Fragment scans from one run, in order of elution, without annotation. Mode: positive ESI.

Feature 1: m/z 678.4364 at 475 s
81.035 (0.01)
103.044 (0.01)
108.089 (0.01)
115.080 (0.01)
117.095 (0.07)
131.073 (0.01)
157.108 (0.01)
157.123 (0.01)
163.099 (0.01)
175.137 (0.05)
186.127 (0.02)
233.177 (0.03)
313.194 (0.01)
347.167 (0.01)
389.252 (0.01)
521.300 (0.01)
579.335 (0.02)
637.373 (0.02)
642.429 (0.02)
649.434 (0.02)
649.942 (0.01)
678.437 (1.00)

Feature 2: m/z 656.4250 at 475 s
87.049 (0.02)
99.087 (0.01)
103.042 (0.01)
108.091 (0.01)
115.078 (0.01)
117.094 (0.04)
131.075 (0.02)
147.070 (0.01)
157.108 (0.01)
175.135 (0.03)
186.126 (0.01)
233.177 (0.02)
389.250 (0.01)
419.226 (0.01)
477.270 (0.01)
535.314 (0.01)
593.340 (0.01)
620.410 (0.02)
620.904 (0.01)
627.927 (0.01)
653.402 (0.01)
656.424 (1.00)

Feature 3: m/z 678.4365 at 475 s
87.049 (0.02)
99.084 (0.02)
103.043 (0.02)
117.095 (0.05)
131.073 (0.01)
157.106 (0.01)
157.127 (0.01)
175.136 (0.04)
186.128 (0.02)
233.175 (0.02)
313.199 (0.01)
331.212 (0.01)
347.169 (0.02)
389.250 (0.01)
405.214 (0.02)
447.301 (0.01)
463.253 (0.01)
521.292 (0.02)
579.334 (0.02)
637.374 (0.02)
649.432 (0.01)
678.435 (1.00)

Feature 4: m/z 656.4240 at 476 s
87.050 (0.01)
99.085 (0.01)
103.044 (0.02)
115.078 (0.01)
117.095 (0.05)
175.137 (0.04)
233.174 (0.02)
255.161 (0.01)
313.201 (0.01)
331.209 (0.01)
361.184 (0.02)
389.251 (0.02)
419.227 (0.02)
447.295 (0.01)
477.266 (0.02)
535.312 (0.02)
620.402 (0.01)
627.416 (0.01)
627.923 (0.02)
651.394 (0.02)
653.401 (0.01)
656.423 (1.00)

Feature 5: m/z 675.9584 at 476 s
87.049 (0.32)
99.084 (0.23)
103.042 (0.37)
108.090 (0.20)
115.080 (0.27)
117.095 (1.00)
157.125 (0.27)
175.136 (0.96)
186.126 (0.29)
233.176 (0.46)
291.217 (0.20)
347.169 (0.31)
389.252 (0.22)
405.209 (0.24)
447.296 (0.19)
463.257 (0.23)
521.291 (0.33)
579.332 (0.40)
637.369 (0.33)
649.435 (0.27)
649.935 (0.35)
672.442 (0.19)

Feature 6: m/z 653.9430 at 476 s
87.049 (0.16)
99.085 (0.23)
103.043 (0.24)
108.090 (0.24)
117.094 (1.00)
157.108 (0.23)
175.136 (0.82)
233.176 (0.26)
303.141 (0.19)
313.200 (0.24)
331.211 (0.17)
361.187 (0.40)
371.241 (0.18)
389.252 (0.22)
419.226 (0.25)
429.282 (0.19)
477.263 (0.18)
593.353 (0.20)
627.415 (0.41)
627.929 (0.16)
651.389 (0.18)
652.390 (0.21)

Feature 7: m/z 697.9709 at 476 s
99.084 (0.26)
103.042 (0.21)
117.096 (0.84)
131.074 (0.17)
157.107 (0.24)
175.136 (0.77)
176.140 (0.16)
186.126 (0.19)
233.177 (0.53)
333.153 (0.19)
367.197 (0.27)
371.247 (0.16)
389.256 (0.21)
447.286 (0.23)
449.240 (0.21)
565.319 (0.20)
623.357 (0.23)
671.449 (0.29)
681.404 (0.31)
694.462 (1.00)
694.962 (0.40)
695.466 (0.20)

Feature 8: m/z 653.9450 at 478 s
99.084 (0.29)
103.044 (0.47)
117.095 (1.00)
147.069 (0.25)
157.107 (0.34)
157.125 (0.35)
175.136 (0.94)
186.126 (0.27)
205.111 (0.28)
233.176 (0.33)
255.160 (0.27)
331.215 (0.22)
361.184 (0.35)
389.249 (0.37)
419.224 (0.40)
420.223 (0.20)
477.269 (0.34)
535.307 (0.32)
593.350 (0.42)
627.423 (0.38)
627.917 (0.30)
651.393 (0.51)

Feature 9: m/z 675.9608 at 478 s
99.084 (0.24)
103.044 (0.34)
117.094 (0.97)
131.074 (0.20)
137.108 (0.21)
157.123 (0.22)
175.137 (1.00)
233.177 (0.36)
331.209 (0.21)
347.169 (0.29)
389.253 (0.23)
405.213 (0.49)
447.296 (0.31)
463.259 (0.33)
505.333 (0.21)
521.293 (0.21)
579.334 (0.29)
637.377 (0.39)
649.437 (0.29)
649.940 (0.26)
672.445 (0.60)
672.951 (0.32)

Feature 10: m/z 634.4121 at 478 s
81.039 (0.01)
87.049 (0.01)
99.085 (0.01)
103.042 (0.01)
108.089 (0.01)
117.094 (0.04)
157.126 (0.02)
175.135 (0.04)
186.127 (0.01)
233.176 (0.02)
255.161 (0.01)
317.161 (0.01)
375.202 (0.02)
389.247 (0.01)
433.240 (0.02)
447.296 (0.01)
491.279 (0.02)
549.323 (0.02)
605.409 (0.02)
605.912 (0.01)
607.370 (0.03)
634.410 (1.00)

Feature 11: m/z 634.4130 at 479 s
99.085 (0.02)
103.044 (0.03)
115.078 (0.01)
117.096 (0.04)
131.074 (0.01)
157.125 (0.01)
175.136 (0.02)
186.129 (0.01)
233.176 (0.01)
313.198 (0.02)
331.215 (0.01)
371.241 (0.01)
375.201 (0.03)
389.246 (0.01)
433.245 (0.02)
447.292 (0.02)
491.282 (0.02)
549.320 (0.02)
605.409 (0.03)
605.916 (0.01)
607.368 (0.02)
634.412 (1.00)

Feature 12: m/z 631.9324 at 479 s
87.047 (0.17)
103.042 (0.46)
108.091 (0.26)
115.079 (0.25)
117.095 (1.00)
157.108 (0.18)
157.127 (0.18)
175.135 (0.48)
233.178 (0.27)
255.159 (0.16)
313.202 (0.17)
375.202 (0.30)
376.206 (0.16)
389.256 (0.22)
433.245 (0.37)
447.293 (0.19)
491.284 (0.26)
549.327 (0.21)
605.410 (0.35)
605.910 (0.28)
607.361 (0.26)
608.364 (0.18)

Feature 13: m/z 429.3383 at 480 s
97.068 (0.12)
109.068 (0.19)
123.084 (0.06)
149.099 (1.00)
150.103 (0.14)
151.076 (0.10)
161.097 (0.05)
165.095 (0.05)
189.131 (0.29)
203.150 (0.05)
271.212 (0.04)
383.329 (0.06)
384.335 (0.04)
411.320 (0.04)
413.380 (0.04)
427.312 (0.06)
429.336 (0.12)

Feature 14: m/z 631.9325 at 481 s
87.047 (0.43)
103.043 (0.34)
108.089 (0.21)
117.095 (1.00)
157.106 (0.55)
175.135 (0.54)
233.177 (0.28)
313.198 (0.29)
317.164 (0.29)
375.196 (0.47)
389.252 (0.38)
433.240 (0.49)
447.295 (0.37)
491.283 (0.51)
549.326 (0.47)
550.330 (0.21)
576.707 (0.30)
605.405 (0.52)
605.908 (0.35)
607.364 (0.30)
628.425 (0.43)
628.925 (0.35)

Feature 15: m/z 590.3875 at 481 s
87.050 (0.05)
117.094 (0.05)
131.076 (0.12)
133.088 (0.04)
157.104 (0.05)
175.136 (0.07)
389.256 (0.05)
411.362 (0.09)
447.290 (0.04)
466.238 (0.04)
533.354 (0.06)
554.374 (0.51)
554.872 (0.21)
555.377 (0.08)
587.407 (0.04)
587.549 (0.04)
590.384 (1.00)

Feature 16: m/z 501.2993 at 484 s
498.365 (0.04)
499.342 (0.26)
501.298 (1.00)

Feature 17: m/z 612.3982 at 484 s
115.079 (0.01)
117.059 (0.01)
117.095 (0.05)
131.075 (0.01)
157.105 (0.01)
157.125 (0.01)
175.136 (0.03)
261.223 (0.01)
313.202 (0.02)
331.213 (0.01)
389.212 (0.03)
389.252 (0.02)
447.258 (0.03)
448.259 (0.01)
484.356 (0.01)
505.299 (0.03)
506.301 (0.01)
563.341 (0.02)
583.398 (0.03)
583.900 (0.04)
584.403 (0.01)
612.397 (1.00)

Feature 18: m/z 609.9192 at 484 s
81.036 (0.28)
99.088 (0.19)
108.090 (0.19)
115.080 (0.28)
117.057 (0.34)
117.095 (1.00)
175.137 (0.52)
233.185 (0.23)
279.237 (0.25)
325.208 (0.24)
326.218 (0.20)
331.213 (0.28)
389.217 (0.27)
389.254 (0.40)
471.386 (0.29)
472.283 (0.19)
505.299 (0.44)
563.339 (0.27)
583.397 (0.77)
583.896 (0.54)
606.416 (0.31)
606.717 (0.26)

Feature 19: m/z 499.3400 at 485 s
87.047 (0.01)
133.089 (0.01)
481.328 (0.02)
497.358 (0.15)
499.340 (1.00)

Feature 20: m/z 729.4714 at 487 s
87.050 (0.01)
103.043 (0.01)
115.080 (0.02)
117.094 (0.06)
157.107 (0.03)
158.078 (0.02)
175.136 (0.05)
186.127 (0.02)
233.176 (0.02)
255.155 (0.01)
313.197 (0.02)
331.207 (0.01)
333.152 (0.01)
389.250 (0.02)
391.196 (0.03)
447.294 (0.02)
449.237 (0.03)
507.277 (0.02)
565.323 (0.02)
623.359 (0.02)
681.397 (0.03)
729.469 (1.00)

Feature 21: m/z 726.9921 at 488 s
99.084 (0.18)
103.043 (0.27)
108.089 (0.22)
115.078 (0.21)
117.094 (1.00)
157.106 (0.28)
157.126 (0.29)
158.078 (0.24)
175.136 (0.81)
186.127 (0.33)
233.177 (0.46)
313.196 (0.18)
331.212 (0.21)
389.254 (0.38)
391.194 (0.21)
447.291 (0.24)
449.235 (0.23)
507.278 (0.23)
623.367 (0.19)
681.403 (0.33)
723.479 (0.58)
723.985 (0.23)

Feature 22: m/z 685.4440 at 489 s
87.048 (0.02)
99.084 (0.02)
103.044 (0.02)
117.095 (0.07)
147.068 (0.01)
157.107 (0.02)
175.136 (0.05)
186.127 (0.02)
233.180 (0.02)
313.199 (0.02)
331.206 (0.01)
361.184 (0.02)
389.251 (0.03)
419.225 (0.01)
447.289 (0.02)
477.264 (0.02)
535.312 (0.02)
593.352 (0.02)
651.390 (0.03)
656.443 (0.01)
656.938 (0.02)
685.443 (1.00)

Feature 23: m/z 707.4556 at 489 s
99.084 (0.01)
103.043 (0.02)
115.078 (0.01)
117.094 (0.07)
157.107 (0.03)
175.136 (0.06)
186.126 (0.03)
233.176 (0.03)
255.160 (0.01)
313.202 (0.02)
331.210 (0.02)
347.168 (0.02)
389.250 (0.02)
405.213 (0.02)
447.297 (0.02)
463.254 (0.03)
521.291 (0.02)
579.333 (0.02)
637.374 (0.03)
695.418 (0.03)
705.439 (0.01)
707.456 (1.00)

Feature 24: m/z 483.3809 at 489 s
187.039 (0.01)
321.277 (0.03)
453.369 (0.04)
454.374 (0.02)
465.368 (0.02)
480.312 (0.02)
480.357 (0.01)
481.256 (0.22)
481.367 (0.20)
483.381 (1.00)

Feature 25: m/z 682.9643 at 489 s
99.085 (0.27)
103.043 (0.41)
108.089 (0.23)
115.078 (0.24)
117.094 (1.00)
157.124 (0.30)
175.136 (0.96)
186.126 (0.26)
205.111 (0.28)
233.176 (0.45)
313.200 (0.27)
361.181 (0.43)
389.252 (0.37)
419.223 (0.24)
477.267 (0.38)
535.309 (0.34)
593.351 (0.39)
651.390 (0.47)
656.442 (0.20)
656.943 (0.25)
679.459 (0.28)
679.504 (0.21)

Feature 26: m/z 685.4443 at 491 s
81.036 (0.01)
99.084 (0.01)
103.043 (0.02)
117.095 (0.06)
157.105 (0.02)
175.137 (0.05)
186.126 (0.01)
233.177 (0.03)
313.199 (0.01)
331.211 (0.01)
361.184 (0.02)
371.242 (0.01)
389.252 (0.02)
419.221 (0.03)
447.291 (0.02)
477.267 (0.03)
505.336 (0.01)
535.309 (0.02)
593.355 (0.02)
651.390 (0.03)
656.939 (0.01)
685.443 (1.00)

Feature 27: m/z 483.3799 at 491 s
321.276 (0.02)
429.821 (0.02)
451.353 (0.02)
453.367 (0.06)
454.374 (0.02)
480.277 (0.02)
481.257 (0.13)
481.366 (0.36)
483.381 (1.00)

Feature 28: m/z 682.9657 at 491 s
81.036 (0.18)
99.085 (0.32)
103.043 (0.23)
115.079 (0.26)
117.094 (0.76)
157.128 (0.20)
175.136 (1.00)
205.109 (0.26)
233.172 (0.23)
291.218 (0.22)
313.198 (0.25)
361.179 (0.30)
389.251 (0.25)
419.222 (0.45)
477.265 (0.40)
535.302 (0.28)
593.346 (0.43)
651.392 (0.32)
656.437 (0.28)
656.938 (0.22)
679.450 (0.50)
680.457 (0.19)

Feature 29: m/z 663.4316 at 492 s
99.085 (0.01)
103.044 (0.03)
115.078 (0.01)
117.094 (0.07)
175.136 (0.03)
186.128 (0.03)
233.176 (0.03)
313.197 (0.02)
375.203 (0.02)
389.248 (0.03)
433.241 (0.02)
447.295 (0.02)
491.281 (0.02)
549.327 (0.03)
607.368 (0.03)
608.369 (0.01)
634.430 (0.01)
634.927 (0.03)
638.498 (0.02)
639.000 (0.03)
661.450 (0.02)
663.430 (1.00)

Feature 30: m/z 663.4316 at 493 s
99.085 (0.03)
103.045 (0.03)
115.081 (0.03)
117.095 (0.07)
133.090 (0.02)
157.125 (0.02)
175.136 (0.04)
233.176 (0.02)
313.202 (0.02)
375.202 (0.04)
389.249 (0.01)
433.243 (0.03)
447.295 (0.02)
491.282 (0.02)
505.336 (0.02)
549.319 (0.02)
607.368 (0.02)
634.432 (0.03)
638.497 (0.02)
639.000 (0.02)
661.463 (0.03)
663.431 (1.00)

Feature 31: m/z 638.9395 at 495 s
108.090 (0.24)
115.076 (0.23)
117.058 (0.37)
117.095 (1.00)
157.106 (0.29)
157.126 (0.42)
175.136 (0.79)
186.129 (0.24)
233.180 (0.47)
313.200 (0.52)
389.213 (0.38)
389.253 (0.45)
447.261 (0.46)
447.289 (0.43)
505.307 (0.25)
563.335 (0.45)
612.416 (0.64)
612.918 (0.33)
621.371 (0.38)
635.425 (0.38)
635.737 (0.46)
636.065 (0.33)

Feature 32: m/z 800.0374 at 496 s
99.085 (0.12)
103.043 (0.09)
115.079 (0.10)
117.095 (0.62)
157.107 (0.10)
157.124 (0.13)
175.135 (0.30)
186.126 (0.12)
233.177 (0.23)
331.210 (0.08)
363.160 (0.09)
383.330 (0.10)
389.253 (0.12)
401.342 (1.00)
402.348 (0.29)
447.291 (0.09)
537.293 (0.09)
653.368 (0.11)
769.455 (0.19)
796.028 (0.16)
796.527 (0.40)
797.027 (0.11)

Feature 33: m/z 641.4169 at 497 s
89.065 (0.01)
117.060 (0.01)
117.093 (0.05)
157.110 (0.01)
157.124 (0.02)
175.134 (0.04)
233.176 (0.03)
255.159 (0.01)
313.205 (0.01)
331.207 (0.02)
371.240 (0.01)
389.217 (0.03)
447.253 (0.02)
505.300 (0.01)
563.338 (0.02)
582.245 (0.02)
612.411 (0.04)
612.912 (0.02)
613.418 (0.02)
621.378 (0.02)
622.381 (0.01)
641.415 (1.00)

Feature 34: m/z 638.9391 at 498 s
99.084 (0.33)
117.058 (0.28)
117.095 (0.68)
157.107 (0.26)
175.135 (0.30)
233.176 (0.53)
331.212 (0.26)
337.026 (0.38)
389.210 (0.37)
389.255 (0.26)
393.091 (0.28)
447.256 (0.26)
505.296 (0.37)
581.242 (1.00)
612.416 (0.58)
612.911 (0.31)
635.422 (0.73)
635.732 (0.44)
636.059 (0.26)
636.401 (0.32)
637.310 (0.38)
637.432 (0.30)

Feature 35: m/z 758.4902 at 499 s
99.083 (0.02)
103.043 (0.02)
115.079 (0.01)
117.095 (0.07)
133.090 (0.01)
157.107 (0.04)
157.121 (0.03)
175.136 (0.09)
186.126 (0.02)
215.147 (0.01)
233.176 (0.03)
313.199 (0.02)
389.251 (0.03)
391.194 (0.03)
447.292 (0.03)
449.237 (0.02)
507.275 (0.03)
565.319 (0.03)
623.359 (0.02)
681.404 (0.04)
739.439 (0.03)
758.491 (1.00)

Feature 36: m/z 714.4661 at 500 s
87.048 (0.02)
103.042 (0.02)
115.079 (0.02)
117.095 (0.06)
147.067 (0.01)
157.108 (0.02)
157.122 (0.02)
175.136 (0.04)
186.126 (0.02)
233.177 (0.02)
313.201 (0.02)
361.185 (0.03)
389.252 (0.03)
419.228 (0.02)
447.290 (0.02)
477.267 (0.03)
505.331 (0.01)
535.307 (0.02)
593.346 (0.02)
651.392 (0.03)
709.433 (0.02)
714.464 (1.00)

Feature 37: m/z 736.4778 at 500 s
99.084 (0.01)
103.044 (0.03)
115.079 (0.02)
117.094 (0.07)
157.105 (0.03)
157.126 (0.03)
175.136 (0.06)
186.127 (0.02)
233.176 (0.02)
291.216 (0.01)
331.213 (0.01)
347.167 (0.02)
389.253 (0.03)
405.213 (0.03)
447.293 (0.03)
463.254 (0.02)
505.332 (0.02)
521.295 (0.02)
579.342 (0.02)
637.376 (0.03)
695.414 (0.02)
736.477 (1.00)

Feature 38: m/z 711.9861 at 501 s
99.083 (0.21)
103.044 (0.27)
108.091 (0.30)
115.081 (0.24)
117.095 (0.92)
157.108 (0.23)
157.125 (0.31)
175.135 (1.00)
186.128 (0.42)
205.108 (0.20)
233.178 (0.44)
313.197 (0.22)
331.208 (0.22)
361.185 (0.31)
389.252 (0.27)
419.228 (0.33)
447.293 (0.23)
477.266 (0.44)
535.312 (0.26)
593.351 (0.35)
651.390 (0.29)
709.437 (0.24)

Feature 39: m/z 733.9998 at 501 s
103.042 (0.38)
108.090 (0.27)
115.080 (0.20)
117.095 (1.00)
157.110 (0.24)
157.124 (0.32)
175.134 (0.73)
186.124 (0.27)
215.148 (0.23)
233.176 (0.46)
306.280 (0.22)
313.198 (0.23)
347.169 (0.22)
389.251 (0.27)
447.288 (0.25)
463.248 (0.31)
505.336 (0.28)
521.295 (0.30)
579.333 (0.22)
637.372 (0.30)
695.419 (0.34)
730.492 (0.43)

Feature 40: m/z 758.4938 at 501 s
99.085 (0.03)
103.042 (0.02)
108.088 (0.02)
115.078 (0.03)
117.094 (0.09)
131.074 (0.02)
157.107 (0.03)
157.124 (0.03)
175.135 (0.07)
186.126 (0.03)
233.176 (0.03)
313.203 (0.02)
331.210 (0.03)
333.155 (0.02)
389.251 (0.04)
391.198 (0.02)
447.291 (0.03)
449.238 (0.02)
565.320 (0.03)
681.402 (0.03)
739.441 (0.03)
758.490 (1.00)

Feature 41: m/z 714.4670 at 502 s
99.084 (0.01)
103.043 (0.02)
115.079 (0.02)
117.094 (0.07)
147.068 (0.01)
157.108 (0.02)
157.124 (0.02)
175.137 (0.06)
186.127 (0.02)
205.110 (0.01)
233.177 (0.02)
331.210 (0.02)
361.183 (0.01)
389.251 (0.03)
419.224 (0.02)
477.265 (0.02)
505.330 (0.02)
535.314 (0.02)
593.346 (0.02)
651.391 (0.03)
709.435 (0.04)
714.465 (1.00)

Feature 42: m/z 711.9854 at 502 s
99.085 (0.27)
103.041 (0.33)
117.095 (1.00)
157.107 (0.28)
157.126 (0.27)
175.136 (0.61)
233.177 (0.46)
313.199 (0.21)
331.206 (0.20)
361.183 (0.21)
389.253 (0.35)
419.227 (0.28)
447.293 (0.23)
477.266 (0.42)
563.375 (0.20)
593.353 (0.23)
651.401 (0.32)
708.469 (0.27)
708.794 (0.23)
708.972 (0.20)
709.122 (0.27)
709.441 (0.60)

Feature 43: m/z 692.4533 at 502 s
87.047 (0.01)
103.043 (0.02)
108.089 (0.02)
115.079 (0.01)
117.095 (0.08)
157.112 (0.01)
175.136 (0.04)
186.128 (0.01)
233.177 (0.02)
313.198 (0.02)
375.200 (0.02)
389.251 (0.03)
433.243 (0.03)
447.290 (0.04)
491.282 (0.03)
505.335 (0.01)
549.320 (0.02)
607.372 (0.02)
663.452 (0.02)
665.407 (0.03)
689.440 (0.01)
692.451 (1.00)

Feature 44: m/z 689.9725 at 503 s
103.043 (0.31)
108.090 (0.22)
115.080 (0.26)
117.094 (0.80)
157.105 (0.20)
157.126 (0.29)
161.085 (0.27)
175.136 (1.00)
186.126 (0.28)
233.178 (0.32)
313.200 (0.31)
371.243 (0.20)
375.198 (0.34)
389.249 (0.33)
433.236 (0.28)
447.292 (0.32)
491.285 (0.32)
549.321 (0.38)
607.360 (0.34)
663.953 (0.20)
665.405 (0.27)
686.450 (0.25)

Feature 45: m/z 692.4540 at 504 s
87.048 (0.02)
99.084 (0.03)
103.043 (0.04)
115.079 (0.02)
117.094 (0.07)
157.106 (0.04)
175.135 (0.05)
186.127 (0.02)
233.178 (0.02)
313.200 (0.03)
317.157 (0.01)
331.210 (0.02)
375.200 (0.02)
389.251 (0.02)
433.239 (0.03)
447.293 (0.04)
491.284 (0.03)
549.321 (0.03)
607.370 (0.03)
663.447 (0.02)
665.401 (0.02)
692.453 (1.00)

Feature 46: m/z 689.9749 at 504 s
87.048 (0.30)
103.043 (0.37)
108.090 (0.25)
115.080 (0.22)
117.094 (0.68)
133.087 (0.24)
157.107 (0.27)
157.126 (0.49)
175.136 (1.00)
186.127 (0.33)
215.148 (0.21)
233.178 (0.60)
389.250 (0.36)
433.239 (0.49)
447.291 (0.22)
491.287 (0.26)
549.335 (0.29)
607.366 (0.24)
663.451 (0.31)
665.407 (0.59)
666.401 (0.24)
686.457 (0.38)

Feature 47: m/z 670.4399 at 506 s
87.049 (0.02)
99.085 (0.03)
115.079 (0.02)
117.060 (0.03)
117.094 (0.07)
133.089 (0.02)
157.125 (0.02)
175.136 (0.07)
176.140 (0.02)
233.176 (0.03)
313.200 (0.02)
331.215 (0.02)
389.216 (0.04)
389.250 (0.03)
447.260 (0.04)
447.289 (0.04)
505.302 (0.02)
563.340 (0.03)
621.375 (0.03)
641.429 (0.04)
641.935 (0.02)
670.440 (1.00)

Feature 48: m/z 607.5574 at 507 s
95.090 (0.08)
109.105 (0.11)
121.104 (0.09)
123.120 (0.11)
135.121 (0.13)
137.136 (0.09)
149.135 (0.11)
161.134 (0.07)
163.151 (0.14)
175.148 (0.08)
179.182 (0.10)
189.167 (0.14)
203.182 (0.11)
205.198 (0.10)
215.182 (0.07)
217.199 (0.09)
243.212 (0.11)
257.229 (0.11)
259.244 (0.07)
285.260 (0.15)
369.353 (1.00)
370.357 (0.30)

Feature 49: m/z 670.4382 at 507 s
117.060 (0.02)
117.094 (0.06)
157.107 (0.02)
157.124 (0.02)
175.136 (0.04)
186.126 (0.02)
233.178 (0.02)
255.158 (0.01)
313.198 (0.02)
331.208 (0.02)
389.220 (0.02)
389.247 (0.02)
447.263 (0.02)
447.292 (0.03)
487.327 (0.01)
505.295 (0.02)
563.344 (0.04)
621.379 (0.02)
641.434 (0.03)
641.941 (0.02)
642.440 (0.01)
670.439 (1.00)

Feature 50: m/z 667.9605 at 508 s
99.086 (0.13)
115.080 (0.15)
117.060 (0.18)
117.094 (0.52)
175.136 (0.36)
233.178 (0.32)
313.204 (0.16)
389.214 (0.19)
389.252 (0.24)
447.292 (0.25)
505.308 (0.17)
505.334 (0.18)
563.340 (0.14)
610.074 (0.14)
621.390 (0.16)
641.437 (0.27)
641.943 (0.22)
664.446 (0.16)
664.763 (0.75)
665.097 (1.00)
665.429 (0.65)
665.767 (0.42)

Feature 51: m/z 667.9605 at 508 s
115.079 (0.21)
117.058 (0.17)
117.095 (0.32)
157.127 (0.12)
175.137 (0.40)
186.107 (0.13)
331.171 (0.10)
389.213 (0.15)
389.256 (0.12)
447.262 (0.16)
447.296 (0.16)
505.299 (0.25)
563.337 (0.18)
621.390 (0.12)
641.441 (0.25)
641.933 (0.19)
664.446 (0.26)
664.764 (0.78)
664.956 (0.10)
665.100 (1.00)
665.436 (0.65)
665.769 (0.21)

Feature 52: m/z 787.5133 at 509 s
99.084 (0.02)
103.043 (0.02)
115.079 (0.02)
117.095 (0.10)
157.107 (0.04)
157.125 (0.04)
158.079 (0.02)
175.135 (0.08)
186.127 (0.05)
215.146 (0.02)
233.178 (0.03)
333.154 (0.02)
389.253 (0.04)
391.192 (0.02)
447.297 (0.02)
449.235 (0.02)
505.335 (0.02)
565.319 (0.03)
623.359 (0.03)
681.406 (0.03)
739.443 (0.03)
787.512 (1.00)

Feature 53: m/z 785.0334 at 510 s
99.086 (0.29)
103.043 (0.26)
115.079 (0.26)
117.094 (1.00)
157.107 (0.27)
175.135 (0.91)
186.127 (0.39)
233.177 (0.38)
244.168 (0.20)
313.201 (0.26)
331.212 (0.23)
389.252 (0.35)
447.290 (0.35)
449.235 (0.24)
505.332 (0.20)
563.368 (0.19)
565.315 (0.23)
623.362 (0.24)
681.405 (0.36)
739.446 (0.33)
781.522 (0.39)
782.024 (0.19)

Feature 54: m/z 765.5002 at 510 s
99.084 (0.03)
103.044 (0.02)
108.090 (0.02)
115.079 (0.02)
117.095 (0.10)
157.107 (0.03)
157.125 (0.03)
175.135 (0.06)
186.126 (0.03)
215.147 (0.02)
233.177 (0.03)
313.200 (0.02)
389.251 (0.05)
405.209 (0.02)
447.293 (0.03)
463.250 (0.03)
521.290 (0.02)
579.337 (0.03)
637.373 (0.03)
695.414 (0.02)
753.459 (0.05)
765.498 (1.00)

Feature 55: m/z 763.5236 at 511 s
87.049 (0.15)
99.084 (0.27)
103.043 (0.26)
115.078 (0.18)
117.095 (1.00)
157.106 (0.28)
157.126 (0.39)
175.136 (0.55)
186.127 (0.22)
215.149 (0.15)
233.177 (0.36)
313.197 (0.13)
331.213 (0.18)
389.250 (0.25)
405.211 (0.13)
447.292 (0.25)
463.253 (0.19)
505.337 (0.28)
521.292 (0.15)
637.381 (0.14)
695.414 (0.29)
753.465 (0.27)

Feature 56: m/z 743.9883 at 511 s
87.050 (0.02)
99.084 (0.04)
103.043 (0.03)
117.095 (0.12)
157.107 (0.04)
157.122 (0.03)
172.090 (0.02)
175.136 (0.08)
186.127 (0.04)
215.148 (0.03)
233.176 (0.03)
331.212 (0.03)
361.184 (0.04)
389.252 (0.04)
419.226 (0.05)
447.294 (0.05)
477.264 (0.03)
535.308 (0.04)
593.350 (0.04)
651.392 (0.05)
709.431 (0.04)
743.987 (1.00)

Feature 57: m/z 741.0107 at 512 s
87.048 (0.23)
99.085 (0.36)
115.080 (0.24)
117.094 (1.00)
157.108 (0.24)
157.125 (0.28)
175.135 (0.78)
186.127 (0.29)
205.109 (0.21)
233.178 (0.50)
313.200 (0.22)
331.210 (0.24)
389.252 (0.35)
419.226 (0.33)
447.291 (0.40)
477.272 (0.26)
505.335 (0.27)
535.309 (0.24)
593.357 (0.27)
651.398 (0.24)
709.438 (0.31)
737.496 (0.25)

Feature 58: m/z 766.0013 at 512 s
99.085 (0.04)
103.043 (0.03)
117.094 (0.09)
157.107 (0.03)
157.126 (0.03)
175.136 (0.08)
186.127 (0.04)
233.177 (0.04)
313.201 (0.03)
331.212 (0.03)
347.169 (0.02)
389.253 (0.04)
405.213 (0.04)
447.295 (0.04)
505.329 (0.03)
521.290 (0.04)
563.376 (0.03)
579.340 (0.04)
637.377 (0.03)
695.414 (0.04)
753.453 (0.04)
766.002 (1.00)

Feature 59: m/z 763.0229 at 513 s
99.085 (0.26)
103.043 (0.36)
115.078 (0.32)
117.094 (1.00)
157.106 (0.22)
157.125 (0.28)
175.135 (0.62)
186.130 (0.26)
233.176 (0.38)
313.203 (0.23)
389.251 (0.45)
447.293 (0.28)
463.250 (0.27)
505.338 (0.30)
579.340 (0.29)
637.384 (0.21)
695.422 (0.34)
753.457 (0.19)
754.465 (0.20)
759.011 (0.19)
759.515 (0.60)
760.006 (0.30)

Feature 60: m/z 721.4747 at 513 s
99.084 (0.02)
103.045 (0.02)
115.080 (0.02)
117.094 (0.07)
157.107 (0.03)
157.127 (0.02)
175.136 (0.05)
186.127 (0.03)
233.179 (0.02)
313.199 (0.02)
375.203 (0.03)
389.253 (0.04)
433.245 (0.02)
447.295 (0.03)
491.281 (0.03)
505.340 (0.03)
549.325 (0.03)
607.367 (0.03)
665.411 (0.04)
718.121 (0.02)
718.460 (0.02)
721.475 (1.00)

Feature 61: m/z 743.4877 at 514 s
99.084 (0.04)
103.043 (0.03)
115.079 (0.03)
117.095 (0.07)
157.108 (0.02)
157.127 (0.04)
175.136 (0.07)
186.127 (0.04)
233.178 (0.03)
255.161 (0.02)
313.201 (0.02)
331.212 (0.03)
361.183 (0.02)
389.253 (0.04)
419.225 (0.02)
477.266 (0.02)
505.336 (0.02)
535.309 (0.02)
593.355 (0.02)
651.391 (0.04)
709.438 (0.03)
743.488 (1.00)

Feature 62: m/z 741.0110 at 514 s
87.048 (0.25)
99.085 (0.51)
103.043 (0.48)
108.092 (0.32)
115.078 (0.26)
117.095 (0.93)
157.126 (0.34)
175.137 (1.00)
186.126 (0.43)
233.176 (0.42)
313.197 (0.27)
331.214 (0.27)
389.252 (0.53)
419.229 (0.37)
447.297 (0.37)
477.268 (0.31)
505.334 (0.33)
535.305 (0.29)
593.349 (0.31)
737.503 (0.67)
738.002 (0.38)
739.459 (0.24)

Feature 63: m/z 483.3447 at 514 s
481.275 (0.05)
481.363 (0.28)
483.345 (1.00)

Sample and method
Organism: Mus musculus
Instrument: impact
Infection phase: post
Method: LC-MS C18 positive ESI, maXis Impact
Material: feces
Time: day 7 post-infection
Treatment: uninfected control
Extract: 50% methanol
Health: healthy
Latitude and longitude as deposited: 32.84 N, 117.26 W
